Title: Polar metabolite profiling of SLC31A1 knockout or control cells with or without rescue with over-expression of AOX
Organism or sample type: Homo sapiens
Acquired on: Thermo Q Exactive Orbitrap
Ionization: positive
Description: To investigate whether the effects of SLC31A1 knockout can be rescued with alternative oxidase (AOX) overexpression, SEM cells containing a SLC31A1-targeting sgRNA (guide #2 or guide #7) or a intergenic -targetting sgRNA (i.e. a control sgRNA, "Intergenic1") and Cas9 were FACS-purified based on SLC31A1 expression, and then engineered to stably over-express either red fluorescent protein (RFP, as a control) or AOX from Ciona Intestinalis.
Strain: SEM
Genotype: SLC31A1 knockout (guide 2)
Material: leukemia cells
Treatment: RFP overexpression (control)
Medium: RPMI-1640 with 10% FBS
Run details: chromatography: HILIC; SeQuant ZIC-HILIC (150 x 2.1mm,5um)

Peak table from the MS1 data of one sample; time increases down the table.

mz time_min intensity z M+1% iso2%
175.057 14.25 1.1e5 - - -
185.134 14.25 5.5e4 - - -
75.075 14.25 5.2e4 - - -
175.131 14.25 4.4e4 - - -
149.117 14.25 3.2e4 - - -
521.063 14.25 3.1e4 - - -
191.164 14.25 2.8e4 - - -
263.104 14.25 2.5e4 - - -
125.038 14.27 3.8e4 - - -
168.123 14.27 3.1e4 - - -
227.184 14.27 2.9e4 - - -
367.093 14.32 3.9e4 - - -
163.071 14.35 3.6e4 - - -
710.216 14.38 4.1e4 - - -
526.104 14.40 7.3e4 1 26 -
315.174 14.43 3.0e4 - - -
251.000 14.43 2.4e4 - - -
531.059 14.45 4.7e4 - - -
828.084 14.45 2.7e4 - - -
135.102 14.48 3.6e4 - - -
419.062 14.50 4.3e4 - - -
189.135 14.53 8.5e4 - - -
159.113 14.63 3.0e4 - - -
456.937 14.66 5.7e4 - - -
178.036 14.66 2.7e4 - - -
709.786 14.69 3.1e4 - - -
257.933 14.82 5.7e4 - - -
262.888 14.82 2.9e4 - - -
828.086 14.82 2.7e4 - - -
505.063 15.00 5.0e4 - - -
294.227 15.02 2.9e4 - - -
129.066 15.10 3.0e4 - - -
498.109 15.18 6.0e4 1 23 -
503.065 15.18 2.6e4 - - -
552.101 15.20 2.7e4 - - -
172.133 15.33 1.1e5 1 12 -
167.107 15.41 2.5e4 - - -
186.149 15.49 2.5e4 - - -
193.002 15.57 2.4e4 - - -
146.165 15.85 3.6e5 - - -
183.078 15.85 2.4e4 - - -
241.155 16.03 4.6e4 - - -
198.149 16.03 3.2e4 - - -
552.101 16.06 4.5e4 - - -
182.078 16.11 1.3e5 - - -
174.113 16.13 2.5e4 - - -
322.909 16.19 6.0e4 - - -
124.041 16.24 3.3e4 - - -
352.971 16.34 3.8e4 - - -
370.981 16.34 2.8e4 - - -
256.984 16.37 3.8e4 - - -
176.103 16.39 2.3e5 1 7 -
139.018 16.44 6.0e4 - - -
293.989 16.47 2.4e4 - - -
82.014 16.50 3.0e4 - - -
311.944 16.55 3.6e4 - - -
335.944 16.55 2.9e4 - - -
334.960 16.57 3.1e4 - - -
163.071 16.68 1.2e5 - - -
346.981 16.68 4.6e4 - - -
280.983 16.70 5.8e4 - - -
250.994 16.70 2.5e4 - - -
400.886 16.73 5.2e4 - - -
278.903 16.76 3.7e4 - - -
220.925 16.76 3.6e4 - - -
440.942 16.78 5.2e4 - - -
293.005 16.81 4.4e4 - - -
709.930 16.81 2.7e4 - - -
164.103 16.83 3.1e5 - - -
244.933 16.83 4.8e4 - - -
597.069 16.83 2.4e4 - - -
575.086 16.88 2.6e4 - - -
274.994 16.91 8.1e4 - - -
199.169 16.91 2.5e4 - - -
390.876 16.96 3.6e4 - - -
233.968 16.99 2.5e4 - - -
351.936 17.01 1.1e5 - - -
239.027 17.01 5.5e4 - - -
298.993 17.01 3.4e4 - - -
353.954 17.01 3.1e4 - - -
367.093 17.04 2.5e4 - - -
180.045 17.07 7.0e4 - - -
142.948 17.09 7.2e4 - - -
119.040 17.09 4.7e4 - - -
143.040 17.12 1.6e5 - - -
375.902 17.12 3.4e4 - - -
452.880 17.14 7.9e4 - - -
378.899 17.14 5.4e4 - - -
304.899 17.14 3.8e4 - - -
198.001 17.17 5.1e4 - - -
122.006 17.17 3.6e4 - - -
297.959 17.22 8.6e4 - - -
300.884 17.22 2.4e4 - - -
273.960 17.25 5.1e4 - - -
141.051 17.25 3.8e4 - - -
140.959 17.25 3.7e4 - - -
434.333 17.27 2.8e4 - - -
197.017 17.30 1.1e5 - - -
375.936 17.30 8.9e4 - - -
315.970 17.30 8.5e4 - - -
393.946 17.30 8.1e4 - - -
221.017 17.30 7.6e4 - - -
161.050 17.35 1.5e5 - - -
418.892 17.35 4.8e4 - - -
215.028 17.35 2.5e4 - - -
137.050 17.38 3.7e4 - - -
163.033 17.38 3.0e4 - - -
374.902 17.40 2.0e5 - - -
163.133 17.40 9.2e4 - - -
438.840 17.40 6.4e4 1 25 -
179.061 17.40 5.8e4 - - -
135.077 17.40 5.4e4 - - -
237.993 17.43 3.2e4 - - -
160.901 17.43 2.9e4 - - -
168.946 17.46 2.4e5 - - -
219.983 17.46 3.4e4 - - -
218.936 17.46 2.7e4 - - -
266.915 17.48 4.9e4 - - -
344.891 17.48 4.3e4 - - -
360.864 17.48 2.7e4 - - -
296.925 17.51 1.2e5 - - -
164.930 17.51 1.0e5 - - -
362.897 17.51 6.2e4 - - -
422.866 17.51 5.7e4 - - -
184.920 17.51 4.9e4 - - -
202.922 17.51 3.6e4 - - -
400.855 17.51 3.6e4 - - -
146.926 17.51 2.5e4 - - -
226.937 17.53 1.2e5 - - -
218.949 17.53 7.4e4 - - -
202.934 17.53 5.1e4 - - -
300.897 17.53 5.0e4 - - -
266.897 17.53 4.9e4 - - -
204.923 17.53 3.1e4 - - -
268.893 17.53 2.5e4 - - -
358.879 17.56 6.7e4 - - -
356.855 17.56 5.5e4 - - -
240.931 17.56 2.9e4 - - -
154.044 17.58 5.7e4 - - -
676.767 17.58 3.6e4 - - -
146.081 17.61 9.6e4 - - -
153.091 17.61 2.7e4 - - -
208.060 17.64 3.9e4 - - -
228.232 17.64 3.8e4 - - -
203.223 17.66 5.6e4 - - -
484.843 17.66 5.2e4 - - -
452.321 17.66 4.6e4 - - -
277.200 17.66 3.2e4 - - -
245.233 17.66 3.2e4 - - -
266.172 17.66 3.0e4 - - -
972.715 17.74 7.5e4 - - -
84.963 17.76 2.9e5 - - -
75.200 17.78 1.3e5 - - -
236.933 17.78 1.2e5 - - -
855.758 17.81 2.5e5 - - -
896.281 17.81 2.0e5 - - -
77.642 17.81 1.3e5 - - -
465.885 17.83 3.3e5 - - -
292.876 17.83 3.1e5 - - -
213.110 17.83 3.1e5 - - -
102.055 17.83 2.8e5 - - -
812.299 17.83 2.4e5 2 68 -
235.014 17.83 2.4e5 - - -
783.771 17.83 2.0e5 - - -
949.260 17.83 1.8e5 - - -
226.905 17.83 1.6e5 - - -
759.814 17.83 1.3e5 - - -
340.864 17.86 3.2e5 - - -
678.763 17.86 3.1e5 - - -
549.870 17.86 3.0e5 - - -
848.711 17.86 2.9e5 - - -
320.903 17.86 2.9e5 - - -
939.746 17.86 2.6e5 - - -
835.753 17.86 2.2e5 - - -
981.733 17.86 2.1e5 - - -
824.761 17.86 2.0e5 - - -
332.868 17.86 1.9e5 - - -
358.880 17.86 1.5e5 - - -
169.005 17.86 1.1e5 - - -
342.896 17.86 1.1e5 - - -
292.908 17.86 1.1e5 - - -
572.804 17.88 3.5e5 - - -
897.752 17.88 3.4e5 - - -
709.778 17.88 3.3e5 - - -
315.936 17.88 3.2e5 - - -
550.839 17.88 2.7e5 - - -
302.904 17.88 2.7e5 - - -
705.832 17.88 2.6e5 - - -
531.832 17.88 2.6e5 1 51 -
594.832 17.88 2.5e5 - - -
907.273 17.88 2.4e5 - - -
550.871 17.88 2.2e5 - - -
528.850 17.88 2.1e5 - - -
781.297 17.88 2.1e5 - - -
751.766 17.88 2.0e5 - - -
770.305 17.88 2.0e5 - - -
355.928 17.88 1.6e5 - - -
70.315 17.88 1.6e5 - - -
82.089 17.88 1.5e5 - - -
845.770 17.88 1.5e5 - - -
